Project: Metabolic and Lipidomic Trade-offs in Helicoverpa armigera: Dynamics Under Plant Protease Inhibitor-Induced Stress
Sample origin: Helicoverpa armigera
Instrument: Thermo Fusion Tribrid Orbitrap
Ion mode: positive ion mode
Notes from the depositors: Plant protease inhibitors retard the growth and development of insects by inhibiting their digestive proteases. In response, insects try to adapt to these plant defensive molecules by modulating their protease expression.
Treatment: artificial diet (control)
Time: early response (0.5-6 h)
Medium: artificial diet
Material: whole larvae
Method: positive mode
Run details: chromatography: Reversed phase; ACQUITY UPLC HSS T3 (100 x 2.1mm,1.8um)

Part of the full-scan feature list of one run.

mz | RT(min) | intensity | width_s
682.806 | 17.33 | 1.3e5 | 99
614.819 | 17.33 | 1.2e5 | 103
407.332 | 17.33 | 8.6e4 | 93
352.897 | 17.36 | 1.8e5 | 110
413.266 | 17.36 | 1.5e5 | 84
750.794 | 17.36 | 1.2e5 | 95
410.856 | 17.36 | 1.2e5 | 97
818.781 | 17.36 | 1.1e5 | 82
478.844 | 17.36 | 9.7e4 | 99
684.803 | 17.36 | 8.6e4 | 97
354.894 | 17.36 | 6.7e4 | 95
740.765 | 17.36 | 4.8e4 | 101
437.875 | 17.36 | 4.4e4 | 94
752.791 | 17.39 | 8.0e4 | 95
808.754 | 17.39 | 4.4e4 | 96
1048.009 | 17.42 | 9.2e4 | 15
1075.028 | 17.42 | 5.0e4 | 24
1077.976 | 17.45 | 4.9e4 | 26
756.807 | 17.48 | 3.9e4 | 38
1090.731 | 17.51 | 7.0e4 | 57
956.754 | 17.51 | 6.6e4 | 79
1024.740 | 17.51 | 6.0e4 | 57
858.788 | 17.51 | 4.4e4 | 20
886.768 | 17.54 | 1.1e5 | 82
1022.744 | 17.54 | 7.7e4 | 86
1158.719 | 17.54 | 5.8e4 | 64
823.796 | 17.54 | 4.5e4 | 60
954.756 | 17.57 | 9.1e4 | 84
709.825 | 17.57 | 3.7e4 | 103
559.517 | 17.61 | 5.4e4 | 71
1062.025 | 17.61 | 5.4e4 | 13
1088.040 | 17.61 | 5.3e4 | 11
1113.052 | 17.64 | 7.8e4 | 11
587.549 | 17.64 | 7.4e4 | 71
726.829 | 17.64 | 6.0e4 | 38
1160.716 | 17.64 | 4.2e4 | 44
621.393 | 17.67 | 1.2e5 | 24
665.419 | 17.67 | 5.8e4 | 16
687.432 | 17.67 | 3.9e4 | 15
464.299 | 17.67 | 3.8e4 | 11
709.446 | 17.67 | 3.8e4 | 11
599.882 | 17.70 | 8.4e4 | 26
643.406 | 17.70 | 7.5e4 | 24
863.804 | 17.70 | 4.6e4 | 29
226.951 | 17.79 | 4.6e5 | 58
